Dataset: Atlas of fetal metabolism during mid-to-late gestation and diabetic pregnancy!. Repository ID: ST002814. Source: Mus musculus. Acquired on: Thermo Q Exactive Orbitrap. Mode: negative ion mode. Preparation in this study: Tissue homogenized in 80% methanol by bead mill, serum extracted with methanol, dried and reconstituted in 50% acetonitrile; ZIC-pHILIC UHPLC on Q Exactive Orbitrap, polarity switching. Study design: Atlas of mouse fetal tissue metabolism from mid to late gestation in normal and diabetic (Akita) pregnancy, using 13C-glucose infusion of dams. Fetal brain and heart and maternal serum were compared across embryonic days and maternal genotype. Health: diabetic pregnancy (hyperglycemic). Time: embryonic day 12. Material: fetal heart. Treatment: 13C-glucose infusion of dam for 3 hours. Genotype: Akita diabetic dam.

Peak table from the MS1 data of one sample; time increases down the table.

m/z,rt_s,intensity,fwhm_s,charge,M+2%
709.1147,611,1.8e5,27,1,11
731.0985,611,1.2e5,24,1,12
667.0615,611,7.9e4,20,1,43
649.0932,611,7.8e4,20,1,-
822.2291,611,7.6e4,20,1,-
306.0656,611,6.7e4,17,2,-
156.0033,611,4.0e4,24,-,-
641.1061,611,3.8e4,13,-,-
70.3482,611,3.8e4,13,-,-
682.1086,611,3.0e4,17,2,-
318.0925,611,2.1e4,13,-,-
747.0698,611,2.0e4,17,-,-
99.9879,611,1.6e4,13,-,-
112.0136,611,1.4e4,24,-,-
330.9983,611,1.2e4,523,-,-
116.0782,611,1.0e4,136,-,-
588.0720,614,1.5e5,17,1,13
270.9378,614,6.2e4,20,-,-
88.9955,614,5.9e4,13,-,-
88.9893,614,5.4e4,17,-,-
320.0605,614,4.6e4,17,1,-
745.1008,614,4.4e4,13,-,-
611.1936,614,3.8e4,17,-,-
88.9887,614,3.6e4,17,-,-
275.0871,614,3.6e4,17,-,-
293.5327,614,2.5e4,17,-,-
88.9756,614,2.5e4,24,-,-
254.9803,614,2.4e4,24,-,-
228.9199,614,2.0e4,24,-,-
307.1498,614,2.0e4,69,-,-
139.0383,614,1.8e4,20,-,-
322.0675,614,1.6e4,13,-,-
171.1205,614,1.3e4,479,-,-
198.0140,614,1.2e4,27,-,-
123.9004,614,1.2e4,120,-,-
149.0591,614,9.7e3,153,-,-
234.1567,614,9.3e3,34,-,-
142.9944,614,9.2e3,27,-,-
210.9707,618,2.0e5,20,-,-
288.9483,618,1.4e5,20,-,-
182.9543,618,1.4e5,86,-,-
714.2411,618,1.2e5,17,1,-
220.9381,618,1.2e5,17,-,-
182.9905,618,1.1e5,55,-,-
150.9607,618,8.7e4,20,-,-
300.0744,618,7.8e4,17,-,-
262.9521,618,6.6e4,34,-,-
209.9744,618,5.8e4,20,-,-
184.9517,618,4.4e4,131,-,-
208.9452,618,4.3e4,20,-,-
144.9438,618,4.2e4,20,-,-
184.9881,618,3.7e4,76,-,-
736.2239,618,3.6e4,13,-,-
204.9972,618,3.5e4,20,-,-
287.9519,618,3.2e4,24,-,-
353.0027,618,3.2e4,17,-,-
128.9787,618,3.1e4,13,-,-
278.0303,618,3.1e4,20,-,-
132.9933,618,2.6e4,20,-,-
184.9365,618,2.6e4,31,-,-
128.9662,618,2.6e4,17,-,-
535.0817,618,2.6e4,20,2,-
230.9275,618,2.0e4,13,-,-
554.1202,618,1.9e4,17,-,-
744.0804,618,1.9e4,13,-,-
269.9414,618,1.6e4,17,-,-
184.9768,618,1.3e4,72,-,-
129.9986,618,1.2e4,483,-,-
390.9796,618,1.1e4,27,-,-
77.0129,618,9.3e3,82,-,-
186.9634,621,1.2e5,24,-,-
610.1099,621,9.0e4,17,-,-
282.0818,621,7.4e4,14,-,-
201.1342,621,6.3e4,27,-,-
304.5516,621,2.7e4,14,-,-
216.9328,621,2.6e4,27,-,-
812.2124,621,2.3e4,17,-,-
171.9089,621,2.1e4,24,-,-
88.9904,621,1.6e4,17,-,-
148.9656,621,1.4e4,13,-,-
327.1182,621,1.2e4,20,-,-
261.0716,625,1.4e5,20,-,-
208.9359,625,1.3e5,20,-,-
183.0282,625,7.6e4,17,-,-
201.0390,625,3.7e4,34,-,-
290.0539,625,3.5e4,17,-,-
89.0087,625,3.4e4,17,-,-
234.0030,625,3.3e4,20,-,-
230.9178,625,2.8e4,17,-,-
185.0263,625,2.3e4,62,-,-
168.9621,625,1.9e4,17,-,-
198.0030,625,1.7e4,27,-,-
96.9548,625,1.7e4,17,-,-
252.9000,625,1.6e4,14,-,-
230.9113,625,1.2e4,17,-,-
98.9542,628,1.5e5,17,-,-
298.0257,628,1.4e5,17,-,-
182.9332,628,8.9e4,27,-,-
169.9835,628,7.9e4,17,-,-
196.9215,628,7.8e4,10,-,-
247.0558,628,7.0e4,20,-,-
180.9798,628,6.8e4,30,-,-
246.0607,628,3.9e4,17,-,-
134.9143,628,3.0e4,24,-,-
406.0125,628,2.8e4,13,-,-
88.9765,628,2.5e4,20,-,-
97.9578,628,2.5e4,17,-,-
96.9478,628,2.4e4,17,-,-
222.0402,628,2.2e4,17,-,-
411.1456,628,2.0e4,17,-,-
229.0452,628,1.5e4,17,-,-
308.0465,631,1.4e5,21,-,-
174.9357,631,1.0e5,17,-,-
216.9170,631,8.4e4,24,-,-
238.8902,631,5.6e4,21,-,-
152.9159,631,5.4e4,24,-,-
136.9509,631,4.1e4,21,-,-
260.8720,631,4.0e4,17,-,-
336.8569,631,3.9e4,13,-,-
232.8820,631,3.5e4,17,-,-
218.9034,631,3.5e4,13,-,-
180.9412,631,3.5e4,24,-,-
192.9084,631,3.4e4,27,-,-
270.9242,631,3.3e4,13,-,-
330.0284,631,3.2e4,27,-,-
136.9383,631,3.1e4,21,-,-
320.0073,631,2.9e4,13,-,-
341.9891,631,2.5e4,13,-,-
298.0351,631,2.4e4,21,-,-
120.9361,631,2.3e4,17,-,-
174.9069,631,2.3e4,24,-,-
96.9617,631,2.0e4,17,-,-
202.9227,631,1.9e4,17,-,-
336.8669,631,1.8e4,21,-,-
176.9311,631,1.8e4,17,-,-
395.0858,631,1.6e4,21,-,-
254.8643,631,1.5e4,20,-,-
222.0141,631,1.4e4,34,-,-
320.0170,631,1.4e4,20,-,-
198.9902,631,1.1e4,17,-,-
231.0497,631,8.4e3,17,-,-
158.9328,635,1.7e5,27,-,-
203.0545,635,7.7e4,21,-,-
224.9049,635,6.7e4,24,-,-
155.0081,635,6.1e4,20,-,-
254.9899,635,5.9e4,20,-,-
94.9914,635,5.3e4,85,-,-
238.8994,635,4.3e4,24,-,-
224.0187,635,3.8e4,17,-,-
158.0078,635,3.0e4,20,-,-
86.0231,635,2.6e4,38,-,-
286.0023,635,2.4e4,20,-,-
258.8808,635,2.0e4,24,-,-
306.0456,635,1.7e4,14,-,-
236.9105,635,1.6e4,20,-,-
240.8790,635,1.5e4,24,-,-
221.1168,635,1.2e4,72,-,-
182.9366,638,1.0e5,55,-,-
260.8816,638,2.6e4,24,-,-
307.9843,638,2.4e4,24,-,-
264.8977,638,2.0e4,27,-,-
270.0557,638,1.3e4,27,-,-
133.0318,638,1.2e4,20,-,-
184.9252,642,1.6e4,96,-,-
202.9325,642,1.4e4,35,-,-
304.0309,642,1.2e4,24,-,-
104.0337,642,1.2e4,55,-,-
219.0498,642,1.0e4,17,-,-
215.0911,642,9.5e3,86,-,-
227.0912,642,9.3e3,65,-,-
163.0597,642,9.2e3,52,-,-
130.0210,645,1.8e5,21,-,-
176.0177,645,1.0e5,17,-,-
111.0071,645,8.4e4,21,-,-
482.9588,645,7.8e4,31,1,-
131.0243,645,6.5e4,21,-,-
136.0135,645,5.7e4,21,-,-
442.0151,645,3.3e4,28,-,-
230.9623,645,3.3e4,38,-,-
177.0212,645,3.0e4,17,-,-
112.0104,645,3.0e4,17,-,-
182.9807,645,3.0e4,24,-,-
237.0390,645,2.4e4,24,-,-
86.0312,645,1.9e4,17,-,-
354.0595,645,1.7e4,14,-,-
343.0617,645,1.6e4,72,-,-
181.0130,645,1.6e4,21,-,-
172.0964,645,1.1e4,507,-,-
201.9846,645,1.0e4,48,-,-
185.0437,645,9.7e3,28,-,-
189.0388,648,1.6e5,21,1,-
604.0668,648,7.5e4,21,1,-
187.0230,648,3.3e4,21,-,-
606.0735,648,3.0e4,17,-,-
607.0765,648,2.6e4,14,-,-
610.0871,648,2.5e4,17,-,-
262.0557,648,2.2e4,17,-,-
366.0245,648,2.1e4,34,-,-
504.9267,648,1.4e4,21,-,-
626.0489,648,1.4e4,14,-,-
